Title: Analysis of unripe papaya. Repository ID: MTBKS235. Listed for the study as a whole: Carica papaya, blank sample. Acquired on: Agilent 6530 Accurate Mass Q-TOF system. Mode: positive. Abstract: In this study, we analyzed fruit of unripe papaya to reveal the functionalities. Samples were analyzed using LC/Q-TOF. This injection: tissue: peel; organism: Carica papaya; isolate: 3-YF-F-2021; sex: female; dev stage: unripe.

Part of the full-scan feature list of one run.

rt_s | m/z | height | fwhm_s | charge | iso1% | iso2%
235 | 175.016 | 1.4e3 | 52 | - | - | -
236 | 109.944 | 1.4e3 | 11 | - | - | -
236 | 261.144 | 1.3e3 | 6 | - | - | -
236 | 143.960 | 1.2e3 | 9 | - | - | -
236 | 116.979 | 1.3e3 | 9 | - | - | -
236 | 77.502 | 1.3e3 | 26 | - | - | -
236 | 100.933 | 1.5e3 | 3 | - | - | -
237 | 142.966 | 1.4e3 | 3 | - | - | -
237 | 159.968 | 1.7e3 | 11 | - | - | -
238 | 121.138 | 1.6e3 | 12 | - | - | -
238 | 249.997 | 1.4e3 | 7 | - | - | -
238 | 172.975 | 1.2e3 | 4 | - | - | -
239 | 139.966 | 1.8e3 | 17 | - | - | -
239 | 98.981 | 2.3e3 | 19 | - | - | -
239 | 186.959 | 2.2e3 | 5 | - | - | -
241 | 249.995 | 1.5e3 | 7 | - | - | -
242 | 124.962 | 1.2e3 | 10 | - | - | -
242 | 100.933 | 1.4e3 | 5 | - | - | -
242 | 159.970 | 1.3e3 | 4 | - | - | -
243 | 191.955 | 1.2e3 | 7 | - | - | -
244 | 154.967 | 1.2e3 | 15 | - | - | -
244 | 143.033 | 1.3e3 | 4 | - | - | -
244 | 176.023 | 1.2e3 | 2 | - | - | -
245 | 172.972 | 1.3e3 | 6 | - | - | -
245 | 116.978 | 1.3e3 | 4 | - | - | -
245 | 100.937 | 1.4e3 | 2 | - | - | -
246 | 186.958 | 1.6e3 | 1 | - | - | -
246 | 121.138 | 1.7e3 | 7 | - | - | -
246 | 122.053 | 2.7e3 | 20 | - | - | -
248 | 114.982 | 1.7e3 | 18 | - | - | -
248 | 172.973 | 1.7e3 | 4 | - | - | -
248 | 203.138 | 1.4e3 | 7 | - | - | -
249 | 156.974 | 1.4e3 | 3 | - | - | -
249 | 159.967 | 1.6e3 | 5 | - | - | -
249 | 100.934 | 1.4e3 | 6 | - | - | -
250 | 186.961 | 1.9e3 | 11 | - | - | -
251 | 176.024 | 1.2e3 | 2 | - | - | -
251 | 191.954 | 1.5e3 | 6 | - | - | -
252 | 193.929 | 1.4e3 | 4 | - | - | -
252 | 109.944 | 1.4e3 | 24 | - | - | -
252 | 159.969 | 1.4e3 | 6 | - | - | -
253 | 142.962 | 1.8e3 | 10 | - | - | -
255 | 249.995 | 1.7e3 | 12 | - | - | -
255 | 98.982 | 2.2e3 | 17 | - | - | -
255 | 186.957 | 1.8e3 | 3 | - | - | -
255 | 189.123 | 1.3e3 | 4 | - | - | -
257 | 121.139 | 1.7e3 | 20 | - | - | -
257 | 143.960 | 1.2e3 | 5 | - | - | -
257 | 159.969 | 1.6e3 | 2 | - | - | -
258 | 114.979 | 1.3e3 | 2 | - | - | -
258 | 186.958 | 1.8e3 | 2 | - | - | -
258 | 191.955 | 1.5e3 | 10 | - | - | -
259 | 116.978 | 1.3e3 | 11 | - | - | -
260 | 694.139 | 1.2e3 | 7 | - | - | -
261 | 176.929 | 2.0e3 | 7 | - | - | -
261 | 186.959 | 1.9e3 | 3 | - | - | -
261 | 172.974 | 1.6e3 | 5 | - | - | -
261 | 156.971 | 1.3e3 | 13 | - | - | -
263 | 154.967 | 1.2e3 | 3 | - | - | -
263 | 159.967 | 1.4e3 | 5 | - | - | -
263 | 100.934 | 1.3e3 | 4 | - | - | -
264 | 182.980 | 2.9e3 | 2 | - | - | -
264 | 142.961 | 1.7e3 | 7 | - | - | -
264 | 172.971 | 1.3e3 | 2 | - | - | -
265 | 176.932 | 1.7e3 | 3 | - | - | -
265 | 99.968 | 1.4e3 | 20 | - | - | -
265 | 116.979 | 1.3e3 | 8 | - | - | -
266 | 140.956 | 2.3e3 | 13 | - | - | -
266 | 142.963 | 1.9e3 | 3 | - | - | -
267 | 100.934 | 1.3e3 | 4 | - | - | -
267 | 271.135 | 1.7e3 | 7 | - | - | -
268 | 252.123 | 2.0e3 | 9 | - | - | -
268 | 959.964 | 1.8e3 | 20 | - | - | -
268 | 129.969 | 1.3e3 | 11 | - | - | -
269 | 112.957 | 2.4e3 | 47 | - | - | -
269 | 77.502 | 1.3e3 | 23 | - | - | -
269 | 98.978 | 1.9e3 | 5 | - | - | -
269 | 159.965 | 1.4e3 | 5 | - | - | -
269 | 124.963 | 1.3e3 | 4 | - | - | -
270 | 89.940 | 1.3e3 | 80 | - | - | -
270 | 252.119 | 1.6e3 | 2 | - | - | -
270 | 156.972 | 1.3e3 | 5 | - | - | -
270 | 191.952 | 1.4e3 | 6 | - | - | -
271 | 172.973 | 1.5e3 | 20 | - | - | -
271 | 249.995 | 1.7e3 | 24 | - | - | -
271 | 149.043 | 1.3e3 | 7 | - | - | -
272 | 133.067 | 1.3e3 | 14 | - | - | -
272 | 98.981 | 2.1e3 | 11 | - | - | -
274 | 116.976 | 1.2e3 | 4 | - | - | -
274 | 126.965 | 1.2e3 | 8 | - | - | -
275 | 159.971 | 1.3e3 | 3 | - | - | -
275 | 156.971 | 1.5e3 | 5 | - | - | -
276 | 143.961 | 1.7e3 | 2 | - | - | -
276 | 114.982 | 1.9e3 | 105 | - | - | -
276 | 139.967 | 1.9e3 | 13 | - | - | -
277 | 109.944 | 1.4e3 | 56 | - | - | -
277 | 143.032 | 1.4e3 | 2 | - | - | -
278 | 116.977 | 1.3e3 | 4 | - | - | -
279 | 100.933 | 1.6e3 | 2 | - | - | -
280 | 156.973 | 1.2e3 | 3 | - | - | -
280 | 143.034 | 1.2e3 | 3 | - | - | -
281 | 249.994 | 1.8e3 | 2 | - | - | -
281 | 100.935 | 1.4e3 | 17 | - | - | -
281 | 129.969 | 1.2e3 | 14 | - | - | -
282 | 156.971 | 1.4e3 | 9 | - | - | -
282 | 142.962 | 1.9e3 | 16 | - | - | -
282 | 130.086 | 1.7e3 | 25 | - | - | -
282 | 143.960 | 1.4e3 | 17 | - | - | -
283 | 122.053 | 2.6e3 | 20 | - | - | -
283 | 186.959 | 1.9e3 | 4 | - | - | -
284 | 154.968 | 1.3e3 | 3 | - | - | -
284 | 191.953 | 1.5e3 | 9 | - | - | -
285 | 98.981 | 1.7e3 | 6 | - | - | -
285 | 186.962 | 1.5e3 | 2 | - | - | -
285 | 126.965 | 1.3e3 | 11 | - | - | -
286 | 91.055 | 1.8e3 | 5 | - | - | -
286 | 108.081 | 1.8e3 | 7 | - | - | -
286 | 116.978 | 1.3e3 | 7 | - | - | -
286 | 154.966 | 1.3e3 | 6 | - | - | -
288 | 172.975 | 1.4e3 | 6 | - | - | -
288 | 249.995 | 1.4e3 | 5 | - | - | -
291 | 142.962 | 1.7e3 | 9 | - | - | -
293 | 156.970 | 1.3e3 | 9 | - | - | -
294 | 140.955 | 2.2e3 | 32 | - | - | -
294 | 186.961 | 1.6e3 | 5 | - | - | -
294 | 98.981 | 1.9e3 | 8 | - | - | -
294 | 142.964 | 1.7e3 | 2 | - | - | -
294 | 149.044 | 1.6e3 | 16 | - | - | -
295 | 959.966 | 1.8e3 | 20 | - | - | -
295 | 191.954 | 1.2e3 | 14 | - | - | -
295 | 176.930 | 2.3e3 | 31 | - | - | -
296 | 159.970 | 1.4e3 | 6 | - | - | -
296 | 133.068 | 1.3e3 | 6 | - | - | -
296 | 122.053 | 2.6e3 | 7 | - | - | -
296 | 131.931 | 1.4e3 | 12 | - | - | -
296 | 249.994 | 1.8e3 | 12 | - | - | -
296 | 143.962 | 1.2e3 | 4 | - | - | -
297 | 142.962 | 1.5e3 | 3 | - | - | -
297 | 116.978 | 1.4e3 | 16 | - | - | -
297 | 176.028 | 1.3e3 | 2 | - | - | -
297 | 98.981 | 1.5e3 | 1 | - | - | -
298 | 133.067 | 1.5e3 | 16 | - | - | -
299 | 156.969 | 1.2e3 | 4 | - | - | -
299 | 98.982 | 1.8e3 | 3 | - | - | -
300 | 186.960 | 2.0e3 | 10 | - | - | -
300 | 114.980 | 1.5e3 | 2 | - | - | -
300 | 159.970 | 1.3e3 | 1 | - | - | -
300 | 172.973 | 1.5e3 | 11 | - | - | -
300 | 124.962 | 1.4e3 | 13 | - | - | -
301 | 175.018 | 1.2e3 | 3 | - | - | -
302 | 159.969 | 1.2e3 | 11 | - | - | -
302 | 249.997 | 1.8e3 | 3 | - | - | -
303 | 100.933 | 1.5e3 | 6 | - | - | -
304 | 142.962 | 2.0e3 | 11 | - | - | -
304 | 139.966 | 1.7e3 | 25 | - | - | -
305 | 176.025 | 1.3e3 | 3 | - | - | -
305 | 143.959 | 1.2e3 | 10 | - | - | -
305 | 98.979 | 1.7e3 | 8 | - | - | -
306 | 249.994 | 2.0e3 | 4 | - | - | -
308 | 129.970 | 1.2e3 | 13 | - | - | -
309 | 100.933 | 1.2e3 | 2 | - | - | -
310 | 172.974 | 1.4e3 | 15 | - | - | -
310 | 98.981 | 1.8e3 | 2 | - | - | -
310 | 172.976 | 1.5e3 | 3 | - | - | -
310 | 159.966 | 1.4e3 | 2 | - | - | -
311 | 140.955 | 2.2e3 | 21 | - | - | -
311 | 100.933 | 1.2e3 | 2 | - | - | -
311 | 139.969 | 1.2e3 | 1 | - | - | -
312 | 131.930 | 1.6e3 | 26 | - | - | -
312 | 249.995 | 1.9e3 | 5 | - | - | -
313 | 159.968 | 1.7e3 | 7 | - | - | -
314 | 249.997 | 1.7e3 | 2 | - | - | -
315 | 186.960 | 1.9e3 | 8 | - | - | -
315 | 176.930 | 2.2e3 | 19 | - | - | -
315 | 149.044 | 1.8e3 | 6 | - | - | -
316 | 100.936 | 1.4e3 | 3 | - | - | -
316 | 117.933 | 1.6e3 | 2 | - | - | -
316 | 176.931 | 2.0e3 | 5 | - | - | -
316 | 176.026 | 1.3e3 | 9 | - | - | -
316 | 186.959 | 1.6e3 | 2 | - | - | -
317 | 249.995 | 2.1e3 | 15 | - | - | -
318 | 959.964 | 1.9e3 | 20 | - | - | -
319 | 100.937 | 1.5e3 | 3 | - | - | -
319 | 172.977 | 1.5e3 | 3 | - | - | -
320 | 98.980 | 1.9e3 | 10 | - | - | -
320 | 270.133 | 1.7e3 | 35 | - | - | -
320 | 129.969 | 1.3e3 | 6 | - | - | -
320 | 159.971 | 1.4e3 | 3 | - | - | -
320 | 89.940 | 1.2e3 | 21 | - | - | -
322 | 156.970 | 1.3e3 | 17 | - | - | -
323 | 142.962 | 1.8e3 | 23 | - | - | -
323 | 159.966 | 1.6e3 | 4 | - | - | -
324 | 186.961 | 1.4e3 | 2 | - | - | -
325 | 176.929 | 2.1e3 | 11 | - | - | -
325 | 172.975 | 1.5e3 | 2 | - | - | -
325 | 98.981 | 2.1e3 | 8 | - | - | -
325 | 129.968 | 1.2e3 | 3 | - | - | -
325 | 186.959 | 1.7e3 | 7 | - | - | -
325 | 139.965 | 1.6e3 | 17 | - | - | -
325 | 116.978 | 1.3e3 | 15 | - | - | -
327 | 159.969 | 1.6e3 | 5 | - | - | -
328 | 142.961 | 1.6e3 | 2 | - | - | -
328 | 99.968 | 1.3e3 | 30 | - | - | -
328 | 172.974 | 1.5e3 | 4 | - | - | -
329 | 154.967 | 1.4e3 | 26 | - | - | -
330 | 100.934 | 1.2e3 | 3 | - | - | -
333 | 139.968 | 1.3e3 | 2 | - | - | -
333 | 159.967 | 1.3e3 | 4 | - | - | -
335 | 186.961 | 1.7e3 | 7 | - | - | -
335 | 129.969 | 1.4e3 | 16 | - | - | -
336 | 149.044 | 1.9e3 | 17 | - | - | -
336 | 98.977 | 1.6e3 | 8 | - | - | -
336 | 133.067 | 1.7e3 | 6 | - | - | -
337 | 172.973 | 1.5e3 | 16 | - | - | -
337 | 199.999 | 2.2e3 | 190 | - | - | -
337 | 121.138 | 1.7e3 | 17 | - | - | -
338 | 89.939 | 1.2e3 | 2 | - | - | -
339 | 139.969 | 1.4e3 | 4 | - | - | -
339 | 140.955 | 2.2e3 | 13 | - | - | -
339 | 139.965 | 2.0e3 | 14 | - | - | -
340 | 186.963 | 1.6e3 | 4 | - | - | -
340 | 98.980 | 2.0e3 | 7 | - | - | -
340 | 191.954 | 1.4e3 | 31 | - | - | -
340 | 124.962 | 1.2e3 | 16 | - | - | -
340 | 176.029 | 1.4e3 | 2 | - | - | -
341 | 116.979 | 1.2e3 | 9 | - | - | -
341 | 156.973 | 1.6e3 | 8 | - | - | -
341 | 100.936 | 1.3e3 | 4 | - | - | -
342 | 328.138 | 2.5e3 | 10 | - | - | -
342 | 131.930 | 1.5e3 | 15 | - | - | -
346 | 159.966 | 1.3e3 | 3 | - | - | -
346 | 140.955 | 2.0e3 | 7 | - | - | -
346 | 70.958 | 1.4e3 | 109 | - | - | -
346 | 89.940 | 1.4e3 | 5 | - | - | -
347 | 191.956 | 1.2e3 | 7 | - | - | -
347 | 100.937 | 1.4e3 | 8 | - | - | -
347 | 111.984 | 1.7e3 | 45 | - | - | -
347 | 186.966 | 1.4e3 | 2 | - | - | -
348 | 98.981 | 1.5e3 | 2 | - | - | -
348 | 159.969 | 1.3e3 | 5 | - | - | -
348 | 172.971 | 1.3e3 | 3 | - | - | -
348 | 191.953 | 1.2e3 | 3 | - | - | -
348 | 133.067 | 1.5e3 | 22 | - | - | -
349 | 186.959 | 1.9e3 | 8 | - | - | -
349 | 175.016 | 1.2e3 | 4 | - | - | -
350 | 98.980 | 1.7e3 | 2 | - | - | -
350 | 140.954 | 1.9e3 | 4 | - | - | -
350 | 109.945 | 1.2e3 | 3 | - | - | -
350 | 139.966 | 1.5e3 | 8 | - | - | -
351 | 328.139 | 1.8e3 | 17 | - | - | -
352 | 176.026 | 1.2e3 | 7 | - | - | -
352 | 249.995 | 2.2e3 | 50 | - | - | -
353 | 122.053 | 2.7e3 | 20 | - | - | -
353 | 129.969 | 1.3e3 | 10 | - | - | -
353 | 694.141 | 1.2e3 | 19 | - | - | -
353 | 159.971 | 1.3e3 | 4 | - | - | -
354 | 140.955 | 2.3e3 | 32 | - | - | -
354 | 142.962 | 2.1e3 | 30 | - | - | -
355 | 121.138 | 1.7e3 | 4 | - | - | -
355 | 139.966 | 1.4e3 | 3 | - | - | -
356 | 131.930 | 1.5e3 | 24 | - | - | -
356 | 176.026 | 1.3e3 | 11 | - | - | -
356 | 159.966 | 1.3e3 | 3 | - | - | -
358 | 157.966 | 2.8e3 | 21 | - | - | -
358 | 186.957 | 1.9e3 | 5 | - | - | -
358 | 159.969 | 1.2e3 | 3 | - | - | -
358 | 149.045 | 1.9e3 | 11 | - | - | -
358 | 156.971 | 1.2e3 | 15 | - | - | -
359 | 176.930 | 2.5e3 | 29 | - | - | -
359 | 99.968 | 1.3e3 | 21 | - | - | -
359 | 71.930 | 1.3e3 | 8 | - | - | -
359 | 154.965 | 1.2e3 | 2 | - | - | -
360 | 959.964 | 1.8e3 | 20 | - | - | -
361 | 139.966 | 1.7e3 | 14 | - | - | -
361 | 116.052 | 1.3e3 | 3 | - | - | -
362 | 112.959 | 1.4e3 | 3 | - | - | -
363 | 176.931 | 2.3e3 | 9 | - | - | -
364 | 112.957 | 2.1e3 | 49 | - | - | -
365 | 142.962 | 2.0e3 | 3 | - | - | -
365 | 182.981 | 2.5e3 | 5 | - | - | -
366 | 100.933 | 1.2e3 | 3 | - | - | -
367 | 98.980 | 1.9e3 | 22 | - | - | -
368 | 186.960 | 1.7e3 | 6 | - | - | -
368 | 87.926 | 1.9e3 | 5 | - | - | -
368 | 156.969 | 1.4e3 | 6 | - | - | -
369 | 157.965 | 2.7e3 | 14 | - | - | -
370 | 176.932 | 2.1e3 | 3 | - | - | -
370 | 172.975 | 1.3e3 | 1 | - | - | -
371 | 142.963 | 2.0e3 | 10 | - | - | -
371 | 99.927 | 1.3e3 | 10 | - | - | -
371 | 139.964 | 1.3e3 | 3 | - | - | -
372 | 122.053 | 2.6e3 | 20 | - | - | -
372 | 159.968 | 1.4e3 | 24 | - | - | -
372 | 182.983 | 2.8e3 | 10 | - | - | -
372 | 149.048 | 1.8e3 | 9 | - | - | -
373 | 176.929 | 2.3e3 | 11 | - | - | -
374 | 133.067 | 1.3e3 | 5 | - | - | -
374 | 186.958 | 1.6e3 | 3 | - | - | -
375 | 103.054 | 2.1e3 | 7 | - | - | -
375 | 191.954 | 1.6e3 | 22 | - | - | -
375 | 186.962 | 1.5e3 | 5 | - | - | -
375 | 98.977 | 1.5e3 | 3 | - | - | -
375 | 98.981 | 1.7e3 | 5 | - | - | -
375 | 176.026 | 1.3e3 | 14 | - | - | -
376 | 172.971 | 1.3e3 | 3 | - | - | -
377 | 131.931 | 1.2e3 | 5 | - | - | -
377 | 249.994 | 1.9e3 | 4 | - | - | -
378 | 157.965 | 2.4e3 | 3 | - | - | -
380 | 175.016 | 1.2e3 | 15 | - | - | -
381 | 959.960 | 1.9e3 | 1 | - | - | -
381 | 200.000 | 1.8e3 | 4 | - | - | -
381 | 156.967 | 1.3e3 | 3 | - | - | -
381 | 140.954 | 2.0e3 | 8 | - | - | -
381 | 186.960 | 1.6e3 | 1 | - | - | -
381 | 133.067 | 1.4e3 | 5 | - | - | -
381 | 116.054 | 1.2e3 | 2 | - | - | -
381 | 122.053 | 2.5e3 | 11 | - | - | -
381 | 191.953 | 1.6e3 | 7 | - | - | -
381 | 98.977 | 1.3e3 | 3 | - | - | -
381 | 143.959 | 1.2e3 | 26 | - | - | -
382 | 139.965 | 2.1e3 | 22 | - | - | -
382 | 111.984 | 1.5e3 | 15 | - | - | -
382 | 176.026 | 1.3e3 | 6 | - | - | -
382 | 176.930 | 2.6e3 | 17 | - | - | -
384 | 87.925 | 2.1e3 | 108 | - | - | -
384 | 117.935 | 1.9e3 | 69 | - | - | -
384 | 182.982 | 2.7e3 | 10 | - | - | -
385 | 142.962 | 2.0e3 | 9 | - | - | -
385 | 186.959 | 1.6e3 | 3 | - | - | -
386 | 191.957 | 1.2e3 | 2 | - | - | -
387 | 130.005 | 1.2e3 | 7 | - | - | -
388 | 98.981 | 1.7e3 | 7 | - | - | -
388 | 140.957 | 1.9e3 | 4 | - | - | -
390 | 133.068 | 1.3e3 | 9 | - | - | -
391 | 959.964 | 1.8e3 | 19 | - | - | -
391 | 121.138 | 1.6e3 | 20 | - | - | -
392 | 142.961 | 1.7e3 | 6 | - | - | -
392 | 182.983 | 3.1e3 | 7 | - | - | -
393 | 98.981 | 1.5e3 | 3 | - | - | -
394 | 249.995 | 2.1e3 | 14 | - | - | -
394 | 186.961 | 1.8e3 | 7 | - | - | -
395 | 191.954 | 1.3e3 | 23 | - | - | -
396 | 143.959 | 1.2e3 | 4 | - | - | -
398 | 129.969 | 1.2e3 | 13 | - | - | -
398 | 116.979 | 1.4e3 | 14 | - | - | -
398 | 748.033 | 1.2e3 | 9 | - | - | -
399 | 111.984 | 1.4e3 | 5 | - | - | -
400 | 122.054 | 2.6e3 | 12 | - | - | -
401 | 113.964 | 2.3e3 | 33 | - | - | -
401 | 149.044 | 2.3e3 | 20 | - | - | -
401 | 130.966 | 3.0e3 | 174 | - | - | -
401 | 100.933 | 1.3e3 | 8 | - | - | -
402 | 176.027 | 1.3e3 | 14 | - | - | -
402 | 98.975 | 1.6e3 | 3 | - | - | -
403 | 140.955 | 2.2e3 | 25 | - | - | -
403 | 100.936 | 1.4e3 | 10 | - | - | -
403 | 139.966 | 1.8e3 | 17 | - | - | -
403 | 121.139 | 1.5e3 | 2 | - | - | -
404 | 959.964 | 1.7e3 | 20 | - | - | -
405 | 186.959 | 1.6e3 | 3 | - | - | -
408 | 98.976 | 1.4e3 | 3 | - | - | -
408 | 109.944 | 1.2e3 | 2 | - | - | -
408 | 142.962 | 2.1e3 | 10 | - | - | -
409 | 143.960 | 1.3e3 | 11 | - | - | -
409 | 186.960 | 1.6e3 | 4 | - | - | -
409 | 156.969 | 1.2e3 | 8 | - | - | -
410 | 131.929 | 1.8e3 | 3 | - | - | -
411 | 100.933 | 1.9e3 | 4 | - | - | -
412 | 176.930 | 2.6e3 | 82 | - | - | -
413 | 131.933 | 1.2e3 | 3 | - | - | -
414 | 142.963 | 1.8e3 | 6 | - | - | -
415 | 172.973 | 1.3e3 | 6 | - | - | -
416 | 191.954 | 1.6e3 | 12 | - | - | -
416 | 98.982 | 1.4e3 | 3 | - | - | -
418 | 232.978 | 3.1e3 | 3 | - | - | -
418 | 159.969 | 1.4e3 | 14 | - | - | -
419 | 186.959 | 1.5e3 | 2 | - | - | -
420 | 140.956 | 2.2e3 | 6 | - | - | -
420 | 142.964 | 1.6e3 | 1 | - | - | -
421 | 130.967 | 2.4e3 | 5 | - | - | -
422 | 694.141 | 1.3e3 | 18 | - | - | -
423 | 200.000 | 2.3e3 | 61 | - | - | -
423 | 186.962 | 1.7e3 | 7 | - | - | -
423 | 175.017 | 1.3e3 | 15 | - | - | -
423 | 100.933 | 1.4e3 | 7 | - | - | -
424 | 176.029 | 1.4e3 | 4 | - | - | -
424 | 154.967 | 1.2e3 | 6 | - | - | -
424 | 121.138 | 1.5e3 | 2 | - | - | -
425 | 112.960 | 1.8e3 | 3 | - | - | -
425 | 111.984 | 1.7e3 | 11 | - | - | -
425 | 142.962 | 1.9e3 | 10 | - | - | -
425 | 139.965 | 1.6e3 | 8 | - | - | -
425 | 140.955 | 2.2e3 | 4 | - | - | -
425 | 114.982 | 1.9e3 | 33 | - | - | -
425 | 191.957 | 1.4e3 | 3 | - | - | -
425 | 156.970 | 1.3e3 | 5 | - | - | -
425 | 116.979 | 1.4e3 | 3 | - | - | -
425 | 176.026 | 1.2e3 | 3 | - | - | -
426 | 121.139 | 1.5e3 | 3 | - | - | -
426 | 98.978 | 1.5e3 | 10 | - | - | -
